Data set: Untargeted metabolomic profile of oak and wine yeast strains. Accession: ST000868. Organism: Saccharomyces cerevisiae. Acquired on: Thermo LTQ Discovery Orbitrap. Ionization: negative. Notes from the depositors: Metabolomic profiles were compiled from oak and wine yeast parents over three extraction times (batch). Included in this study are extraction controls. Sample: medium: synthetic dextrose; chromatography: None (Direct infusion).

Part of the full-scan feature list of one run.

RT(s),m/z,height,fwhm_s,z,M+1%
8,233.884,2.6e4,5,-,-
9,352.834,4.3e5,6,-,-
9,269.249,9.0e4,6,-,-
9,269.213,5.6e4,7,-,-
9,229.012,5.1e4,10,-,-
9,72.994,3.0e4,4,-,-
9,368.808,2.2e5,6,-,-
9,98.965,1.4e5,8,-,-
9,234.879,1.3e5,6,-,-
9,472.783,1.1e5,6,-,-
9,196.932,8.0e4,6,-,-
9,114.057,5.7e4,8,-,-
9,218.914,4.8e4,7,-,-
9,138.981,4.0e4,9,-,-
10,232.884,2.6e6,7,-,-
10,254.959,8.6e4,11,-,-
10,234.883,7.9e4,7,-,-
10,195.927,7.1e4,5,-,-
10,571.289,5.0e4,9,-,-
10,266.959,4.6e4,7,-,-
10,504.730,4.4e4,4,-,-
10,285.272,3.3e4,9,-,-
10,194.937,9.7e5,8,-,-
10,404.045,1.9e5,5,-,-
10,85.030,1.4e5,12,-,-
10,132.997,7.3e4,9,-,-
10,83.014,3.6e4,5,-,-
10,236.949,2.6e4,6,-,-
11,254.866,2.4e5,6,-,-
11,379.070,2.1e5,4,-,-
11,206.938,1.0e5,10,-,-
11,87.009,9.0e4,9,-,-
11,374.817,8.4e4,9,-,-
11,783.109,4.3e4,8,-,-
11,356.991,4.3e4,7,-,-
11,126.906,3.0e4,3,-,-
11,196.990,2.2e4,4,-,-
11,224.948,1.2e5,11,-,-
11,108.997,8.3e4,6,-,-
11,88.041,7.7e4,9,-,-
11,156.927,7.7e4,7,-,-
11,244.014,5.3e4,2,-,-
11,376.945,5.1e4,10,-,-
11,406.764,4.5e4,5,-,-
11,184.986,4.4e4,8,-,-
11,284.014,4.3e4,2,-,-
11,176.937,3.4e4,5,-,-
11,199.002,2.8e4,12,-,-
11,392.786,2.7e4,3,-,-
12,277.024,1.0e6,3,1,4
12,232.893,2.7e5,10,-,-
12,272.056,2.4e5,4,-,-
12,134.917,1.8e5,9,-,-
12,495.044,1.2e5,10,-,-
12,265.996,8.6e4,5,-,-
12,281.970,5.9e4,7,-,-
12,280.995,4.7e4,11,-,-
12,238.901,4.3e4,3,-,-
12,310.013,4.3e4,10,-,-
12,775.465,4.1e4,7,-,-
12,378.073,3.8e4,3,-,-
12,234.914,3.3e4,3,-,-
12,306.077,3.5e5,11,-,-
12,128.036,2.6e5,12,-,-
12,111.009,2.4e5,5,-,-
12,314.980,1.9e5,8,-,-
12,393.085,1.7e5,4,-,-
12,434.930,1.4e5,6,-,-
12,450.903,1.3e5,6,-,-
12,321.064,1.0e5,4,-,-
12,390.790,9.2e4,6,-,-
12,428.745,4.7e4,5,-,-
12,171.007,4.6e4,10,-,-
12,148.992,4.2e4,14,-,-
12,265.021,3.8e4,4,-,-
13,270.840,1.7e5,7,-,-
13,125.025,1.1e5,5,-,-
13,118.981,9.4e4,11,-,-
13,335.080,5.8e4,5,-,-
13,289.034,5.0e4,10,-,-
13,363.111,4.7e4,4,-,-
13,319.926,4.7e4,7,-,-
13,680.267,3.9e4,5,-,-
13,73.030,2.5e4,5,-,-
13,277.034,4.8e5,5,-,-
13,131.083,3.9e5,17,-,-
13,174.948,1.0e5,5,-,-
13,344.033,7.7e4,6,-,-
13,205.053,6.4e4,11,-,-
13,129.020,5.3e4,4,-,-
13,280.986,5.0e4,12,-,-
13,302.968,4.7e4,4,-,-
13,472.885,4.7e4,6,-,-
14,367.106,2.4e6,4,1,11
14,146.046,1.6e6,5,-,-
14,102.057,3.8e5,12,-,-
14,174.089,3.3e5,9,-,-
14,132.031,3.1e5,5,-,-
14,247.064,1.9e5,4,-,-
14,168.991,1.4e5,7,-,-
14,326.110,1.2e5,4,-,-
14,154.063,1.1e5,6,-,-
14,292.822,9.9e4,6,-,-
14,354.152,8.1e4,4,-,-
14,228.920,6.6e4,7,-,-
14,246.067,6.1e4,6,-,-
14,517.026,5.6e4,3,-,-
14,281.980,4.7e4,4,-,-
14,341.908,3.8e4,4,-,-
14,352.936,3.7e4,5,-,-
14,309.028,3.3e4,3,-,-
14,282.034,2.9e4,3,-,-
14,145.062,1.1e6,7,1,5
14,366.110,5.5e5,4,-,-
14,325.126,2.8e5,4,-,-
14,184.002,1.5e5,7,-,-
14,187.043,9.5e4,3,-,-
14,303.952,7.8e4,6,-,-
14,115.041,7.2e4,13,-,-
14,194.947,6.6e4,8,-,-
14,139.008,6.2e4,6,-,-
14,555.156,6.1e4,2,-,-
14,131.036,5.8e4,16,-,-
14,215.033,4.5e4,4,-,-
14,174.078,4.5e4,2,-,-
14,287.978,4.4e4,4,-,-
14,308.795,4.2e4,6,-,-
14,439.274,4.1e4,9,-,-
14,318.951,3.8e4,2,-,-
14,99.008,2.7e4,7,-,-
15,307.085,1.6e5,4,-,-
15,173.094,4.1e4,3,-,-
15,188.057,3.8e4,2,-,-
15,241.217,3.5e4,5,-,-
15,179.057,9.6e5,9,1,5
15,89.025,4.9e5,17,-,-
15,161.046,2.2e5,15,-,-
15,283.031,1.0e5,6,-,-
15,127.052,9.7e4,13,-,-
15,156.991,9.3e4,8,-,-
15,118.052,7.4e4,12,-,-
15,183.018,6.1e4,10,-,-
15,104.036,5.9e4,9,-,-
15,217.013,4.8e4,8,-,-
15,361.008,4.3e4,6,-,-
15,157.032,4.2e4,6,-,-
15,149.046,2.9e4,6,-,-
16,76.970,5.7e5,5,-,-
16,359.120,4.9e5,5,1,17
16,143.036,1.5e5,16,-,-
16,168.029,1.1e5,9,-,-
16,141.018,9.6e4,11,-,-
16,336.962,7.8e4,7,-,-
16,153.018,6.5e4,5,-,-
16,158.971,5.5e4,8,-,-
16,244.894,5.1e4,5,-,-
16,221.013,4.8e4,5,-,-
16,216.125,4.5e4,5,-,-
16,268.860,4.3e4,7,-,-
16,202.904,2.8e4,3,-,-
16,167.044,4.6e4,10,-,-
16,353.169,3.7e4,3,-,-
16,172.098,3.5e4,4,-,-
17,321.211,3.3e4,8,-,-
17,141.054,3.3e4,5,-,-
17,317.496,3.0e4,3,-,-
17,112.986,3.0e4,4,-,-
18,311.297,4.0e4,3,-,-
18,399.771,3.2e4,4,-,-
18,783.101,3.1e4,5,-,-
18,75.963,2.1e4,3,-,-
19,290.842,4.3e4,9,-,-
19,783.114,4.0e4,4,-,-
19,281.108,1.5e5,3,-,-
19,256.855,5.1e4,6,-,-
19,274.868,3.8e4,6,-,-
19,251.098,3.8e4,7,-,-
19,330.864,3.4e4,11,-,-
19,174.909,3.4e4,5,-,-
21,94.981,2.6e6,11,-,-
21,173.105,2.6e5,22,-,-
21,320.844,1.1e5,13,-,-
21,198.906,9.0e4,11,-,-
21,188.904,5.0e4,12,-,-
21,178.060,3.9e4,4,-,-
22,115.017,1.2e5,15,-,-
22,195.775,6.7e4,17,-,-
22,154.916,6.4e4,10,-,-
22,238.860,6.0e4,17,-,-
22,150.948,5.2e4,18,-,-
22,317.026,3.8e4,3,-,-
22,270.849,9.4e4,11,-,-
22,196.963,8.1e4,10,-,-
23,354.832,5.6e4,10,-,-
23,308.837,3.2e4,6,-,-
23,236.862,2.7e5,13,-,-
23,230.950,7.8e4,10,-,-
23,211.061,7.1e4,16,-,-
23,147.068,4.8e4,12,-,-
23,235.042,3.7e4,6,-,-
